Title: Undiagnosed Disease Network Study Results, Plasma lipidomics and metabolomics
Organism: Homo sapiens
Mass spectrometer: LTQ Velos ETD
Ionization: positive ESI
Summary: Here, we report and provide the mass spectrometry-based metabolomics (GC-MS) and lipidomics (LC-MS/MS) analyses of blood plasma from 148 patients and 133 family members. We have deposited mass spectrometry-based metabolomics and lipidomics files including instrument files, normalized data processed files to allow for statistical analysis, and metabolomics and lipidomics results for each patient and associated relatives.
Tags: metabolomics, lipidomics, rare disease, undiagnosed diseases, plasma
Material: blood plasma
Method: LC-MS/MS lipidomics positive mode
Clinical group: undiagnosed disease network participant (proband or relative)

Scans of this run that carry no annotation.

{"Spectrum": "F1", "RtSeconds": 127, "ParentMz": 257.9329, "ions": {"124.1358": 16,"171.1385": 32,"200.1332": 15,"212.1397": 39,"229.2548": 17,"235.0957": 31,"236.2460": 25,"239.2816": 42,"240.2530": 91,"241.2061": 100}}

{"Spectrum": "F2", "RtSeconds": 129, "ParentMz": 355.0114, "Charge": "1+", "ions": {"255.1116": 16,"256.8564": 46,"266.9344": 23,"281.2150": 36,"293.0269": 18,"295.0344": 54,"297.3055": 20,"299.1128": 24,"309.1119": 77,"337.0014": 100}}

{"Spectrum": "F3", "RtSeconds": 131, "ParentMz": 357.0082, "ions": {"195.1490": 14,"257.0599": 15,"259.0450": 22,"296.1794": 13,"297.0186": 25,"299.1542": 25,"311.3120": 59,"315.0272": 15,"320.9848": 16,"339.2548": 100}}

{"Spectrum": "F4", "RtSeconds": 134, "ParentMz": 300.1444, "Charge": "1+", "ions": {"59.0202": 9,"106.0310": 9,"142.1118": 9,"198.0278": 13,"240.1198": 12,"255.1738": 12,"256.0788": 12,"282.1533": 87,"283.0890": 100,"284.1608": 8}}

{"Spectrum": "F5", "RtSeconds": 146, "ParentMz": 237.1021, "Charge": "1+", "ions": {"104.1173": 7,"180.1157": 9,"181.1287": 10,"194.1125": 100,"194.8541": 3,"205.1011": 4,"208.0878": 4,"209.0602": 4,"219.1404": 9,"220.1935": 11}}

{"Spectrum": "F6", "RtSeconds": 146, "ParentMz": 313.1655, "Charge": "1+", "ions": {"100.0840": 8,"109.1020": 10,"133.0869": 21,"157.1088": 14,"159.8847": 10,"224.7808": 8,"230.1419": 20,"271.1667": 100,"285.1236": 20,"286.1841": 11}}

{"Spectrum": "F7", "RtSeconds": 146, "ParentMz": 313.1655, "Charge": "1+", "ions": {"89.1058": 12,"133.0185": 34,"225.1040": 21,"239.1868": 19,"253.1595": 17,"257.2024": 19,"271.0854": 23,"277.1593": 20,"285.2137": 20,"295.0817": 100}}

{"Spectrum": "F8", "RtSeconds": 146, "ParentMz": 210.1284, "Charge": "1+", "ions": {"148.1061": 2,"149.0790": 5,"150.0854": 17,"151.0917": 8,"163.1169": 3,"164.1231": 4,"191.0898": 27,"192.0960": 100,"193.1022": 47}}

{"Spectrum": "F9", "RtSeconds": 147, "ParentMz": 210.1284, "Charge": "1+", "ions": {"191.0815": 27,"192.0712": 100,"193.0746": 49}}

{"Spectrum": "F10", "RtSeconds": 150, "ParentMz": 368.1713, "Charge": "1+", "ions": {"113.9745": 100,"255.0216": 12,"308.1125": 7,"350.1495": 12,"351.1632": 2}}

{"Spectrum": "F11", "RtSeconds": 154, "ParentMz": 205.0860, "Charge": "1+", "ions": {"145.0228": 4,"146.0606": 18,"159.1174": 4,"164.9212": 8,"173.0764": 8,"187.0864": 4,"188.0708": 100,"205.0886": 25}}

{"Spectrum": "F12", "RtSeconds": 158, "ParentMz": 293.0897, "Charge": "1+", "ions": {"128.8884": 100,"193.2252": 3,"211.0544": 25,"227.2643": 3,"232.9640": 2,"261.2224": 3,"275.1626": 21,"276.0456": 6}}
